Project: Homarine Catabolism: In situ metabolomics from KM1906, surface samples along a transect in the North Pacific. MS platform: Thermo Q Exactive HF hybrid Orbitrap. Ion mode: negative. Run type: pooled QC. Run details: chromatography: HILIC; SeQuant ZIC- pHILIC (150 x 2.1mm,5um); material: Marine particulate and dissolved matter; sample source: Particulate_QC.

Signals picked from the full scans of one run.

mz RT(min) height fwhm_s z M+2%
142.916 7.99 5.6e6 55 - -
253.883 7.99 5.7e5 80 - -
255.881 7.99 5.6e5 81 - -
178.843 8.01 1.0e6 57 - -
87.044 8.01 5.0e5 132 - -
254.882 8.02 5.4e6 83 - -
136.039 8.02 4.3e5 14 - -
80.916 8.04 7.8e7 62 - -
78.918 8.04 6.7e7 57 - -
128.034 8.04 1.7e6 28 - -
252.884 8.05 4.9e6 84 - -
140.918 8.08 5.4e6 52 - -
180.841 8.08 1.1e6 56 - -
96.976 8.11 6.8e5 10 - -
61.995 8.15 7.9e6 541 - -
109.040 8.15 4.4e5 9 - -
96.976 8.22 6.5e5 9 - -
61.987 8.25 1.2e6 8 - -
95.979 8.25 1.0e6 58 - -
83.024 8.25 5.9e5 4 - -
242.078 8.25 5.0e5 15 - -
109.040 8.25 4.4e5 4 - -
61.987 8.36 1.1e6 5 - -
330.862 8.37 1.5e6 75 - -
332.859 8.39 1.5e6 77 - -
96.976 8.39 6.7e5 16 - -
256.879 8.39 4.6e5 75 - -
80.964 8.42 7.0e5 24 - -
150.041 8.43 3.0e6 14 1 -
153.039 8.43 1.7e6 13 1 -
106.040 8.48 2.5e6 5 - -
83.024 8.48 7.3e5 4 - -
115.075 8.48 5.3e5 324 - -
109.040 8.48 4.9e5 4 - -
107.035 8.48 4.8e5 5 - -
214.080 8.52 5.0e5 86 - -
61.987 8.72 1.3e6 15 - -
96.976 8.72 6.2e5 6 - -
160.842 8.75 1.1e6 31 - -
83.024 8.78 7.1e5 6 - -
136.891 8.78 7.0e5 67 - -
151.025 8.79 2.4e6 20 1 -
134.894 8.79 2.1e6 70 - -
92.927 8.79 6.1e5 9 - -
358.856 8.79 5.5e5 79 1 -
162.840 8.79 5.2e5 29 - -
356.858 8.79 5.1e5 27 - -
220.894 8.79 4.7e5 28 1 -
184.822 8.82 1.5e6 51 - -
61.987 8.82 1.4e6 6 - -
218.896 8.82 8.8e5 30 - -
158.844 8.82 6.2e5 30 - -
374.869 8.84 9.8e5 22 1 106
155.001 8.85 1.6e6 51 - -
136.876 8.90 6.3e5 13 - -
96.976 8.90 5.4e5 36 - -
155.001 8.92 1.7e6 4 - -
182.824 8.93 3.2e6 74 - -
180.826 8.93 1.7e6 45 - -
208.934 8.98 5.8e6 38 - -
209.934 8.98 6.0e5 38 - -
61.987 8.99 1.7e6 10 - -
210.931 9.01 2.4e6 37 - -
140.918 9.04 5.1e5 10 - -
136.876 9.05 8.6e5 10 - -
312.908 9.07 1.5e6 55 - -
244.083 9.07 9.4e5 29 - -
232.924 9.07 8.2e5 56 - -
314.905 9.07 6.8e5 53 - -
288.909 9.07 6.4e5 38 - -
336.899 9.07 4.8e5 45 1 -
286.912 9.10 1.5e6 38 - -
138.874 9.10 8.7e5 36 - -
172.957 9.11 5.6e5 54 - -
61.987 9.13 1.7e6 9 - -
167.012 9.13 4.7e5 42 - -
282.084 9.22 6.4e5 13 1 -
318.061 9.25 5.6e5 15 1 40
61.987 9.27 2.0e6 7 - -
331.919 9.27 6.3e5 58 - -
329.923 9.28 6.0e5 63 - -
332.916 9.30 1.1e6 62 1 -
330.919 9.33 2.4e6 65 - -
258.921 9.33 1.0e6 72 - -
72.942 9.36 4.8e5 15 - -
106.040 9.37 1.6e6 5 1 -
61.987 9.45 1.9e6 12 - -
72.942 9.45 6.3e5 5 - -
246.057 9.46 4.6e5 82 - -
61.987 9.52 2.0e6 5 - -
289.070 9.58 2.6e6 15 1 33
152.995 9.58 7.1e5 15 - -
94.924 9.63 1.5e6 53 - -
155.001 9.77 5.0e6 26 1 5
187.097 9.77 4.2e5 17 1 -
244.082 9.92 3.0e6 16 1 -
94.924 9.96 1.4e6 11 - -
198.954 9.98 7.9e5 95 - -
106.040 10.04 1.1e6 14 - -
106.040 10.16 7.4e5 12 - -
289.070 10.33 2.6e6 15 1 33
217.048 10.38 8.9e5 19 1 35
167.012 10.39 1.5e6 29 1 -
167.020 10.55 2.0e6 15 - -
154.017 10.57 1.2e6 18 1 -
245.043 10.63 3.3e6 14 1 -
106.040 10.66 5.4e5 12 1 -
135.029 10.68 1.5e6 14 1 -
329.483 10.74 4.6e5 28 - -
286.106 10.75 7.4e5 11 1 34
236.114 10.77 5.4e5 11 1 -
144.969 10.79 6.9e5 32 - -
125.945 10.79 5.5e5 31 - -
70.945 10.80 4.2e6 46 - -
72.942 10.80 3.4e6 46 - -
140.975 10.80 2.3e6 32 - -
142.972 10.80 2.2e6 32 - -
87.971 10.80 1.8e6 32 - -
89.968 10.80 1.2e6 38 - -
197.973 10.80 8.3e5 39 - -
74.939 10.80 6.9e5 48 - -
123.948 10.80 5.4e5 31 - -
356.983 10.80 4.6e5 26 - -
195.976 10.82 1.8e6 40 - -
193.978 10.82 1.3e6 39 - -
838.006 10.82 4.5e5 16 1 53
303.980 10.82 4.2e5 33 - -
96.969 10.96 8.6e6 11 1 45
106.040 10.96 1.4e6 4 - -
130.888 10.96 5.8e5 5 1 39
128.891 10.96 5.1e5 5 - -
163.043 10.96 4.9e5 7 1 -
124.006 10.97 1.7e7 8 1 5
92.927 10.97 4.0e6 7 - -
94.924 10.97 3.0e6 6 - -
330.919 10.97 2.3e6 5 1 47
312.908 10.97 1.8e6 6 1 38
243.098 10.97 1.6e6 5 1 -
321.049 10.97 1.6e6 6 1 -
128.031 10.97 1.1e6 9 - -
258.921 10.97 8.9e5 5 - -
193.017 10.97 5.6e5 4 - -
79.956 10.97 5.4e5 8 - -
329.923 10.97 5.1e5 5 - -
128.998 10.97 4.7e5 5 - -
311.912 10.97 4.5e5 6 - -
208.934 10.99 1.0e7 6 - -
215.032 10.99 5.3e6 5 1 34
210.931 10.99 4.0e6 6 - -
155.058 10.99 2.3e6 6 1 -
286.912 10.99 2.2e6 7 - -
181.965 10.99 1.8e6 5 - -
135.029 10.99 1.4e6 6 1 3
209.934 10.99 1.1e6 5 - -
288.909 10.99 1.0e6 7 - -
165.040 10.99 7.1e5 6 - -
130.956 10.99 7.0e5 4 - -
183.962 10.99 6.5e5 5 - -
129.018 10.99 5.2e5 7 - -
154.061 10.99 5.1e5 6 - -
211.931 10.99 4.4e5 6 - -
271.004 11.00 1.4e6 6 - -
169.833 11.00 1.1e6 6 - -
132.867 11.00 9.7e5 8 - -
167.836 11.00 8.7e5 6 - -
178.036 11.00 8.3e5 6 - -
134.864 11.00 7.0e5 8 - -
168.835 11.00 6.7e5 7 - -
134.894 11.00 6.2e5 7 - -
171.831 11.00 5.0e5 6 - -
170.832 11.02 1.1e6 7 - -
172.829 11.02 6.0e5 8 - -
96.976 11.04 4.2e5 7 - -
106.040 11.07 7.2e5 5 - -
61.987 11.08 2.2e6 93 - -
98.966 11.10 8.8e5 6 - -
95.979 11.10 6.9e5 12 - -
195.050 11.11 3.2e6 12 1 -
96.976 11.11 4.3e5 7 - -
267.072 11.13 1.2e7 9 1 2
191.055 11.13 6.1e5 10 - -
145.061 11.16 4.4e6 9 1 -
171.006 11.16 1.7e6 14 - -
318.096 11.16 1.5e6 13 1 -
280.104 11.16 8.1e5 9 1 -
121.028 11.16 7.5e5 8 - -
256.095 11.16 5.4e5 12 - -
197.021 11.16 4.4e5 13 - -
106.040 11.17 1.1e6 6 - -
131.045 11.17 6.6e5 6 - -
115.003 11.17 4.5e5 14 - -
219.051 11.20 1.8e6 10 1 -
331.115 11.20 7.8e5 10 1 -
161.045 11.20 4.6e5 14 - -
165.018 11.22 2.2e6 15 1 -
121.028 11.23 9.5e5 6 1 -
61.987 11.26 2.3e6 15 - -
96.976 11.26 6.3e5 6 - -
96.976 11.34 7.0e5 7 - -
211.037 11.35 1.3e6 12 - -
135.944 11.43 7.8e5 19 - -
255.233 11.43 7.3e5 178 - -
283.264 11.43 5.9e5 172 - -
351.041 11.45 2.1e6 17 1 -
95.979 11.45 1.2e6 160 - -
104.034 11.48 6.4e5 15 - -
154.946 11.49 2.3e6 37 - -
232.924 11.49 1.6e6 34 - -
310.902 11.49 4.2e5 32 - -
172.957 11.51 6.0e6 36 - -
135.944 11.54 8.6e5 8 - -
173.957 11.54 6.3e5 36 1 -
106.040 11.57 1.9e6 12 1 -
107.035 11.57 5.9e5 15 - -
61.987 11.58 2.4e6 4 - -
214.048 11.60 2.5e6 13 1 -
61.987 11.66 2.5e6 8 - -
375.131 11.66 4.8e5 12 - -
353.149 11.68 6.1e6 13 - -
389.126 11.68 2.8e6 12 - -
341.109 11.68 1.6e6 13 1 -
391.123 11.68 9.7e5 12 - -
377.086 11.68 9.4e5 12 1 34
352.146 11.68 7.6e5 12 - -
568.205 11.68 4.6e5 9 - -
96.976 11.74 7.5e5 26 - -
106.040 11.75 1.5e6 8 - -
109.040 11.75 5.4e5 4 - -
500.203 11.77 8.4e5 9 - -
61.987 11.78 2.4e6 14 - -
96.969 11.78 9.0e5 4 - -
168.027 11.80 9.6e5 15 - -
397.988 11.80 5.5e5 13 - -
320.011 11.81 8.9e5 12 1 -
135.944 11.83 1.0e6 18 - -
315.081 11.83 9.1e5 9 1 -
146.045 11.84 2.6e7 12 1 -
128.034 11.84 3.8e6 13 1 -
102.055 11.84 3.3e6 12 1 -
96.969 11.86 9.8e5 14 - -
194.996 11.88 7.1e5 14 - -
317.055 11.92 2.6e7 13 1 5
96.976 11.98 6.9e5 11 - -
339.037 12.00 4.3e5 12 - -
61.987 12.09 2.7e6 14 - -
80.964 12.09 6.8e5 110 - -
106.040 12.10 2.3e6 5 1 -
107.035 12.10 7.4e5 5 - -
109.040 12.10 6.2e5 5 - -
88.039 12.10 5.9e5 14 - -
96.969 12.12 9.5e5 57 - -
132.029 12.13 5.3e6 16 1 -
132.056 12.16 5.2e5 10 - -
83.024 12.21 7.3e5 6 - -
214.081 12.21 4.8e5 11 - -
96.976 12.24 7.4e5 7 - -
193.071 12.28 6.2e5 15 - -
174.954 12.31 5.3e5 104 - -
172.957 12.32 7.1e6 107 - -
135.944 12.32 1.1e6 56 - -
171.006 12.32 8.0e5 18 - -
61.987 12.36 2.8e6 9 - -
147.029 12.37 1.3e6 32 1 -
121.043 12.40 7.5e6 10 1 1
232.924 12.40 1.6e6 106 - -
77.053 12.40 5.8e5 10 - -
137.939 12.40 4.6e5 104 - -
76.969 12.42 3.0e6 170 - -
117.018 12.42 1.6e6 10 - -
94.979 12.43 2.2e7 170 - -
341.109 12.47 4.4e5 15 1 -
83.024 12.48 6.7e5 4 - -
109.040 12.48 6.2e5 7 - -
375.131 12.48 5.0e5 14 - -
389.126 12.50 1.5e6 11 - -
352.146 12.50 7.6e5 12 - -
353.149 12.51 5.8e6 13 - -
391.123 12.51 5.2e5 11 - -
145.013 12.54 1.4e6 10 1 -
101.023 12.54 5.1e5 15 - -
171.015 12.58 2.0e6 11 1 6
167.996 12.59 6.3e5 11 - -
173.957 12.61 8.2e5 105 - -
61.987 12.62 2.8e6 18 - -
96.976 12.64 7.6e5 10 - -
415.146 12.67 9.9e5 11 - -
96.976 12.81 8.2e5 18 - -
103.002 12.86 8.2e5 8 - -
333.059 12.88 8.1e5 11 1 -
338.984 12.91 4.8e5 11 1 -
165.018 12.92 1.2e7 11 1 1
121.028 12.92 2.3e6 11 1 -
103.002 12.94 1.0e6 6 - -
107.035 12.94 6.7e5 7 - -
109.040 12.94 6.4e5 6 - -
83.024 12.94 5.9e5 5 - -
158.007 12.96 5.1e5 171 - -
115.003 12.97 5.8e5 14 - -
214.080 12.97 4.3e5 73 1 -
133.013 13.02 7.7e6 14 1 1
61.987 13.03 2.8e6 11 - -
214.081 13.08 4.2e5 16 - -
61.987 13.14 2.7e6 6 - -
106.040 13.14 1.9e6 9 - -
107.035 13.14 6.1e5 9 - -
109.040 13.14 5.3e5 8 - -
83.024 13.14 4.6e5 4 - -
61.987 13.22 3.0e6 12 - -
154.946 13.32 3.0e6 107 - -
179.055 13.33 5.1e5 13 - -
96.976 13.35 6.5e5 6 - -
61.987 13.41 2.7e6 5 - -
96.976 13.45 6.9e5 7 - -
241.012 13.46 4.4e5 11 - -
107.035 13.49 4.8e5 11 - -
61.987 13.51 2.8e6 22 - -
310.902 13.51 5.6e5 103 - -
116.927 13.56 4.7e5 90 - -
96.976 13.59 7.1e5 6 - -
367.036 13.69 4.6e5 15 1 -
88.987 13.70 4.2e5 6 - -
116.927 13.72 4.4e5 9 - -
194.905 13.73 5.6e5 52 - -
171.990 13.75 4.0e6 9 - -
200.986 13.75 1.6e6 9 1 -
168.980 13.75 9.5e5 9 - -
252.915 13.76 1.7e6 4 - -
270.925 13.76 1.5e6 3 - -
62.996 13.79 6.4e6 201 - -
118.941 13.81 2.2e6 6 - -
88.987 13.81 1.5e6 9 - -
106.040 13.82 5.6e6 5 - -
218.905 13.84 4.5e5 5 - -
184.007 13.86 6.3e5 285 - -
61.017 13.86 4.4e5 5 - -
140.976 13.87 1.7e6 6 - -
61.001 13.87 4.8e5 7 - -
97.958 13.90 1.8e7 6 - -
96.712 13.90 2.1e6 6 - -
95.983 13.90 1.2e6 6 - -
216.909 13.91 6.4e6 36 - -
176.916 13.91 5.6e6 24 - -
97.206 13.91 2.8e6 19 - -
505.856 13.91 1.4e6 13 - -
407.889 13.91 1.3e6 11 - -
81.952 13.91 1.1e6 20 - -
96.959 13.93 2.3e9 23 1 5
194.927 13.93 4.2e8 23 1 9
620.849 13.93 1.3e6 9 - -
95.951 13.93 1.2e6 15 - -
198.927 13.93 8.7e5 20 - -
79.956 13.95 1.3e7 22 - -
292.895 13.95 6.8e6 13 - -
123.953 13.95 7.6e5 7 - -
195.926 13.96 7.1e6 22 - -
96.908 13.96 4.1e6 10 - -
390.862 13.96 1.6e6 13 - -
198.918 13.96 1.1e6 10 - -
195.633 13.96 4.9e5 12 - -
227.018 13.98 1.1e6 20 - -
213.073 13.98 8.3e5 13 - -
294.891 14.01 8.7e5 17 - -
96.942 14.04 4.0e6 11 - -
96.712 14.04 1.9e6 7 - -
100.959 14.04 1.2e6 12 - -
97.965 14.04 7.2e5 10 - -
254.894 14.07 1.3e6 42 - -
174.937 14.08 4.3e6 40 - -
314.877 14.08 1.5e6 23 - -
226.054 14.08 7.5e5 325 - -
95.975 14.10 4.9e5 8 - -
97.958 14.11 1.3e7 12 - -
218.905 14.11 6.2e5 23 - -
236.883 14.13 1.8e6 38 - -
96.942 14.14 2.5e6 7 - -
96.977 14.14 2.1e6 6 - -
61.001 14.16 6.5e5 16 - -
157.122 14.22 5.1e5 19 - -
227.016 14.24 6.9e5 17 - -
156.012 14.30 1.2e7 661 1 -
212.075 14.32 1.0e8 661 - -
214.070 14.32 5.2e6 659 - -
213.078 14.36 1.1e7 662 1 6
106.040 14.36 1.9e6 6 - -
61.995 14.38 8.3e6 662 - -
96.712 14.38 4.8e5 5 - -
118.941 14.41 1.9e6 34 - -
96.909 14.41 6.6e5 6 - -
106.040 14.43 2.7e6 4 - -
83.024 14.43 7.2e5 8 - -
61.987 14.46 1.8e6 22 - -
88.987 14.47 2.5e6 14 - -
255.233 14.49 8.0e5 366 - -
106.040 14.54 2.7e6 7 - -
109.040 14.54 7.3e5 6 - -
88.987 14.55 2.6e6 9 - -
107.035 14.55 6.4e5 8 - -
132.056 14.55 4.4e5 5 - -
191.019 14.63 1.8e6 19 1 -
61.987 14.63 1.7e6 4 - -
